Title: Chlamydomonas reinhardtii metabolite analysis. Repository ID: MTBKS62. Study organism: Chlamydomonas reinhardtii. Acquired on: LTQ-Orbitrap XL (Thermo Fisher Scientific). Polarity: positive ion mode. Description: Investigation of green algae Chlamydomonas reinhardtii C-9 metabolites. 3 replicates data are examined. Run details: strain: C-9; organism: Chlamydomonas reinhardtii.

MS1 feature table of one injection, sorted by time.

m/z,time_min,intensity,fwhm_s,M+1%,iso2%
1082.2210,39.01,3.1e4,63,-,-
1137.6940,39.05,3.7e4,20,-,-
810.9417,39.16,1.9e5,201,-,-
810.3845,39.16,1.8e5,16,71,-
310.0032,39.16,9.5e4,16,-,-
609.2603,39.16,8.8e4,41,41,-
309.9905,39.16,7.2e4,47,-,-
1123.6334,39.16,5.8e4,38,53,-
312.0035,39.16,4.9e4,14,-,-
608.2730,39.16,4.9e4,32,-,-
1124.7196,39.16,4.5e4,14,-,-
1120.5346,39.16,4.4e4,29,-,-
327.1787,39.16,4.3e4,32,-,-
572.9132,39.16,4.2e4,16,-,-
235.1757,39.16,3.5e4,20,-,-
609.3187,39.16,3.5e4,18,-,-
1621.4922,39.16,3.5e4,36,-,-
1291.3049,39.16,3.3e4,20,-,-
410.9409,39.20,8.8e4,11,35,-
503.9053,39.20,8.4e4,13,-,-
1005.4452,39.20,3.4e4,18,-,-
1220.5634,39.20,3.2e4,83,-,-
893.9435,39.20,3.2e4,20,-,-
1354.2537,39.20,3.0e4,29,-,-
1128.6018,39.20,2.9e4,25,92,-
810.8562,39.27,5.0e4,34,-,-
811.3439,39.27,3.3e4,124,-,-
609.2384,39.27,3.1e4,34,-,-
605.8207,39.27,3.1e4,36,-,-
810.4874,39.31,6.2e4,63,78,-
415.9496,39.35,9.4e4,61,-,-
810.8319,39.35,3.6e4,16,-,-
1283.3097,39.35,3.2e4,34,-,-
819.9141,39.35,3.0e4,14,-,-
312.0038,39.46,3.8e4,25,-,-
742.6982,39.57,7.7e4,9,-,-
811.3788,39.57,6.9e4,74,-,-
494.9083,39.57,5.1e4,9,-,-
407.1972,39.57,4.7e4,14,-,-
1123.7252,39.57,4.3e4,57,-,-
1123.6174,39.57,4.3e4,36,-,-
1453.8136,39.57,3.6e4,9,-,-
519.7867,39.57,3.4e4,43,-,-
816.9088,39.57,3.2e4,34,-,-
551.8529,39.57,3.2e4,23,-,-
610.3051,39.57,3.0e4,124,-,-
609.3088,39.61,7.1e4,25,29,-
875.4477,39.61,6.7e4,56,-,-
811.4593,39.61,6.7e4,23,-,-
810.8428,39.61,5.0e4,84,-,-
680.3193,39.61,3.7e4,14,-,-
1641.8033,39.61,3.4e4,43,-,-
1024.9332,39.61,3.3e4,16,-,-
235.1856,39.61,3.2e4,102,-,-
1123.7496,39.65,3.4e4,21,-,-
563.3392,39.73,9.5e4,36,-,-
1290.9713,39.73,4.4e4,27,-,-
815.9069,39.73,3.4e4,25,-,-
810.5185,39.73,3.0e4,46,-,-
892.3714,39.73,3.0e4,60,-,-
810.4523,39.81,1.4e5,118,45,-
810.4693,39.81,7.3e4,61,85,-
307.9943,39.81,6.0e4,30,-,-
1123.7368,39.81,4.1e4,36,-,-
810.8885,39.84,1.1e5,16,74,-
310.0056,39.84,6.6e4,18,-,-
572.5787,39.84,4.5e4,25,-,-
920.1575,39.84,4.1e4,32,-,-
758.0604,39.84,3.0e4,11,-,-
498.5794,39.88,4.5e4,16,-,-
743.0323,39.92,9.5e4,9,83,-
1006.9517,39.92,8.8e4,9,-,-
608.2737,39.92,6.5e4,34,-,-
816.1576,39.92,5.2e4,41,-,-
782.4065,39.92,4.0e4,13,-,-
554.5911,39.92,3.8e4,78,-,-
867.9376,39.92,3.6e4,13,-,-
810.3145,39.92,3.2e4,36,-,-
1136.5340,39.92,3.1e4,29,-,-
451.5531,39.99,4.3e4,29,-,-
810.4912,40.03,4.9e4,65,96,-
810.3463,40.06,5.2e4,49,-,-
816.6591,40.06,3.5e4,11,-,-
811.8919,40.06,3.0e4,36,-,-
504.5743,40.06,3.0e4,84,-,-
810.3825,40.14,1.5e5,67,92,-
310.0066,40.14,9.1e4,18,-,-
609.2581,40.14,7.7e4,62,-,-
307.9919,40.14,6.2e4,46,-,-
810.4978,40.14,4.7e4,34,36,-
613.3205,40.14,4.1e4,37,-,-
811.8806,40.14,2.9e4,57,-,-
810.8452,40.18,5.1e4,66,-,-
608.2730,40.18,4.5e4,23,-,-
810.3281,40.18,3.9e4,51,-,-
415.9497,40.26,8.8e4,21,-,-
411.1918,40.26,8.1e4,9,-,-
810.9877,40.29,6.3e4,44,-,-
312.0037,40.29,4.2e4,34,-,-
609.3261,40.29,4.2e4,152,-,-
563.8357,40.29,3.8e4,31,-,-
810.5161,40.29,3.8e4,37,-,-
815.9067,40.29,3.5e4,24,-,-
810.3026,40.29,3.4e4,22,73,-
1116.5567,40.38,4.9e4,15,-,-
563.3394,40.42,8.1e4,51,-,-
810.3651,40.42,6.8e4,82,112,-
1137.5369,40.42,3.1e4,44,-,-
310.0050,40.50,6.9e4,42,-,-
1088.8807,40.50,3.2e4,35,-,-
1621.4946,40.50,3.1e4,58,-,-
308.0092,40.54,6.4e4,31,-,-
1123.7411,40.54,4.3e4,33,-,-
1912.1059,40.54,4.3e4,82,-,-
309.9842,40.54,4.0e4,24,-,-
545.9438,40.54,3.8e4,51,-,-
1291.6382,40.54,3.6e4,41,-,-
1642.8084,40.54,3.6e4,19,-,-
416.1965,40.54,3.5e4,30,-,-
1430.1804,40.54,3.5e4,57,-,-
554.9260,40.62,5.8e4,11,-,-
226.9418,40.62,3.0e4,34,-,-
310.0064,40.65,7.5e4,18,-,-
1123.6184,40.65,4.8e4,35,-,-
608.2736,40.65,4.2e4,21,-,-
235.1755,40.65,3.8e4,25,-,-
609.3267,40.65,3.8e4,55,-,-
1449.1181,40.65,3.1e4,33,-,-
1290.6360,40.69,5.3e4,22,-,-
1123.7217,40.76,4.8e4,55,-,-
810.4456,40.80,1.5e5,50,46,-
608.2722,40.80,5.6e4,13,-,-
411.4426,40.80,3.4e4,64,-,-
555.9357,40.80,3.0e4,44,-,-
460.8847,40.84,6.3e4,46,-,-
886.8860,40.84,4.0e4,11,-,-
307.9948,40.87,6.0e4,31,-,-
810.8189,40.87,3.1e4,119,-,-
1665.3977,41.10,3.2e4,18,-,-
1119.1161,41.10,3.0e4,19,-,-
415.9498,41.14,1.0e5,16,-,-
810.3555,41.14,9.4e4,12,50,-
810.4648,41.14,9.3e4,14,53,-
309.9890,41.14,9.0e4,18,-,-
811.3887,41.14,8.9e4,14,-,-
609.2582,41.14,8.7e4,20,-,-
503.9053,41.14,8.1e4,20,-,-
312.0042,41.14,7.0e4,12,-,-
280.0056,41.14,6.4e4,26,-,-
609.3148,41.14,5.5e4,18,-,-
1911.6030,41.14,5.4e4,43,103,-
1713.9819,41.14,5.4e4,16,-,-
819.9022,41.14,4.7e4,23,-,-
1197.2559,41.14,4.6e4,9,-,-
352.1238,41.14,4.6e4,9,-,-
878.3749,41.14,4.5e4,36,-,-
420.9403,41.14,4.3e4,9,-,-
995.9567,41.14,4.2e4,29,52,-
609.2400,41.14,4.2e4,38,-,-
811.8902,41.14,4.1e4,11,-,-
627.3479,41.14,3.6e4,9,-,-
567.5871,41.14,3.6e4,29,-,-
811.9448,41.14,3.5e4,69,-,-
1124.6247,41.14,3.4e4,11,-,-
810.5125,41.14,3.4e4,22,84,-
341.9615,41.14,3.3e4,18,-,-
810.3119,41.14,3.1e4,40,71,-
920.4917,41.17,5.1e4,34,153,-
1113.5442,41.17,3.4e4,19,-,-
802.3999,41.17,3.0e4,11,-,-
377.0412,41.21,1.5e5,23,-,-
307.9877,41.21,3.4e4,43,-,-
1226.0809,41.21,3.1e4,29,-,-
610.2677,41.25,7.6e4,14,-,-
809.4104,41.32,1.1e5,20,133,-
610.2609,41.32,7.4e4,6,-,-
378.1813,41.32,3.9e4,26,-,-
811.9553,41.32,3.5e4,25,-,-
820.4024,41.37,9.3e4,7,-,-
451.8876,41.37,5.2e4,11,-,-
1283.6442,41.37,3.0e4,27,-,-
810.4527,41.39,1.5e5,34,-,-
456.8788,41.39,5.3e4,11,-,-
810.4938,41.39,5.2e4,52,-,-
1123.6313,41.39,4.2e4,24,63,-
810.9421,41.44,1.6e5,33,-,-
1087.8793,41.55,1.1e5,9,-,-
555.9355,41.55,4.3e4,18,-,-
1197.5903,41.55,3.4e4,25,-,-
1621.4950,41.55,3.0e4,25,-,-
504.5740,41.55,3.0e4,24,-,-
810.3511,41.59,4.2e4,27,-,-
810.4407,41.77,1.6e5,27,-,-
810.5254,41.77,3.7e4,32,-,-
1449.1187,41.81,3.5e4,18,-,-
